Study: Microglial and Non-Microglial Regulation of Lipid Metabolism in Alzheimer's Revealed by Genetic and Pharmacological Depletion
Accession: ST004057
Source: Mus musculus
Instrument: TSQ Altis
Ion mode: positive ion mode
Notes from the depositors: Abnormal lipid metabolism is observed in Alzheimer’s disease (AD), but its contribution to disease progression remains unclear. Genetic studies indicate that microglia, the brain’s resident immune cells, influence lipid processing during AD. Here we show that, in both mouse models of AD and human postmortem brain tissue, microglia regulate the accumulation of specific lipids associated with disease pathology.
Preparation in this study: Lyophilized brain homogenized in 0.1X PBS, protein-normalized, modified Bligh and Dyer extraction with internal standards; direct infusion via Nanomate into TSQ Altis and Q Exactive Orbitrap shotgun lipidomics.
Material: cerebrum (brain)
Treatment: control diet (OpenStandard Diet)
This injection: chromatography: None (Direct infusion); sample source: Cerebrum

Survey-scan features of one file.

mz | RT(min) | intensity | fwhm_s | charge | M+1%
963.8 | 5.41 | 1.8e5 | 16 | - | -
968.2 | 5.41 | 1.7e5 | 6 | - | -
666.1 | 5.41 | 1.7e5 | 19 | - | -
879.2 | 5.42 | 1.6e5 | 7 | - | -
926.2 | 5.44 | 1.6e5 | 3 | - | -
908.4 | 5.45 | 2.0e5 | 14 | - | -
941.0 | 5.45 | 1.9e5 | 13 | - | -
948.4 | 5.46 | 2.0e5 | 13 | - | -
952.4 | 5.46 | 1.8e5 | 8 | - | -
655.9 | 5.48 | 1.9e5 | 14 | - | -
642.7 | 5.49 | 1.7e5 | 6 | - | -
859.3 | 5.50 | 2.0e5 | 7 | - | -
992.3 | 5.50 | 1.9e5 | 17 | - | -
956.6 | 5.50 | 1.9e5 | 10 | - | -
938.4 | 5.52 | 2.0e5 | 16 | - | -
644.1 | 5.52 | 1.4e5 | 4 | - | -
937.2 | 5.53 | 2.0e5 | 10 | - | -
903.6 | 5.53 | 1.9e5 | 10 | - | -
931.2 | 5.53 | 1.7e5 | 4 | - | -
924.4 | 5.54 | 2.0e5 | 5 | - | -
996.9 | 5.54 | 1.9e5 | 16 | - | -
958.2 | 5.58 | 1.5e5 | 7 | - | -
634.1 | 5.61 | 2.0e5 | 4 | - | -
726.3 | 5.61 | 1.9e5 | 19 | - | -
988.3 | 5.61 | 1.8e5 | 39 | - | -
947.4 | 5.62 | 1.9e5 | 7 | - | -
920.1 | 5.64 | 1.4e5 | 7 | - | -
921.9 | 5.65 | 1.5e5 | 9 | - | -
919.5 | 5.66 | 2.0e5 | 10 | - | -
984.9 | 5.66 | 2.0e5 | 17 | - | -
957.3 | 5.66 | 2.0e5 | 10 | - | -
946.4 | 5.68 | 2.0e5 | 8 | - | -
688.9 | 5.68 | 1.9e5 | 6 | - | -
927.0 | 5.69 | 2.0e5 | 19 | - | -
860.1 | 5.69 | 1.8e5 | 7 | - | -
961.4 | 5.70 | 2.0e5 | 23 | - | -
651.9 | 5.70 | 2.0e5 | 14 | - | -
973.2 | 5.70 | 1.9e5 | 23 | - | -
610.1 | 5.70 | 1.4e5 | 7 | - | -
902.2 | 5.72 | 1.8e5 | 21 | - | -
621.8 | 5.72 | 1.7e5 | 15 | - | -
638.2 | 5.74 | 1.8e5 | 16 | - | -
606.9 | 5.74 | 1.8e5 | 6 | - | -
953.7 | 5.77 | 2.0e5 | 14 | - | -
906.9 | 5.77 | 1.9e5 | 16 | - | -
954.2 | 5.78 | 1.9e5 | 6 | - | -
667.1 | 5.80 | 1.9e5 | 12 | - | -
990.7 | 5.80 | 1.9e5 | 8 | - | -
993.2 | 5.81 | 2.0e5 | 42 | - | -
991.6 | 5.81 | 1.9e5 | 38 | - | -
978.1 | 5.81 | 1.4e5 | 7 | - | -
956.4 | 5.82 | 1.7e5 | 6 | - | -
920.2 | 5.84 | 2.0e5 | 12 | - | -
988.1 | 5.86 | 1.9e5 | 8 | - | -
655.0 | 5.88 | 1.8e5 | 7 | - | -
651.0 | 5.88 | 1.6e5 | 8 | - | -
964.6 | 5.89 | 1.8e5 | 6 | - | -
992.5 | 5.91 | 1.9e5 | 19 | - | -
666.1 | 5.91 | 1.9e5 | 10 | - | -
665.2 | 5.92 | 1.7e5 | 10 | - | -
993.8 | 5.93 | 1.9e5 | 22 | - | -
980.9 | 5.95 | 2.0e5 | 30 | - | -
727.0 | 5.95 | 1.6e5 | 6 | - | -
996.3 | 5.95 | 1.6e5 | 20 | - | -
905.1 | 5.95 | 1.4e5 | 3 | - | -
666.5 | 5.96 | 2.0e5 | 45 | - | -
658.3 | 5.96 | 1.7e5 | 6 | - | -
622.7 | 5.97 | 1.4e5 | 6 | - | -
956.4 | 5.99 | 1.9e5 | 14 | - | -
919.3 | 6.01 | 1.9e5 | 14 | - | -
662.1 | 6.01 | 1.3e5 | 10 | - | -
889.3 | 6.05 | 1.8e5 | 9 | - | -
918.3 | 6.07 | 2.0e5 | 26 | - | -
636.7 | 6.07 | 1.8e5 | 6 | - | -
940.4 | 6.11 | 1.5e5 | 3 | - | -
659.0 | 6.12 | 1.5e5 | 11 | - | -
977.2 | 6.13 | 2.0e5 | 33 | - | -
664.6 | 6.13 | 1.9e5 | 9 | - | -
703.2 | 6.13 | 1.7e5 | 4 | - | -
965.0 | 6.15 | 1.9e5 | 18 | - | -
911.3 | 6.15 | 1.5e5 | 5 | - | -
909.1 | 6.16 | 1.7e5 | 14 | - | -
656.0 | 6.17 | 2.0e5 | 4 | - | -
982.4 | 6.17 | 1.9e5 | 7 | - | -
987.4 | 6.17 | 1.8e5 | 15 | - | -
955.2 | 6.20 | 1.6e5 | 7 | - | -
938.1 | 6.21 | 1.8e5 | 18 | - | -
993.0 | 6.21 | 1.7e5 | 12 | - | -
979.1 | 6.21 | 1.6e5 | 10 | - | -
904.2 | 6.21 | 1.3e5 | 8 | - | -
665.7 | 6.23 | 1.9e5 | 16 | - | -
936.2 | 6.23 | 1.8e5 | 7 | - | -
963.0 | 6.24 | 2.0e5 | 16 | - | -
993.6 | 6.25 | 1.8e5 | 14 | - | -
986.0 | 6.28 | 2.0e5 | 26 | - | -
907.1 | 6.28 | 1.9e5 | 21 | - | -
952.7 | 6.29 | 2.0e5 | 14 | - | -
971.4 | 6.31 | 1.9e5 | 9 | - | -
934.4 | 6.32 | 2.0e5 | 4 | - | -
640.3 | 6.32 | 2.0e5 | 6 | - | -
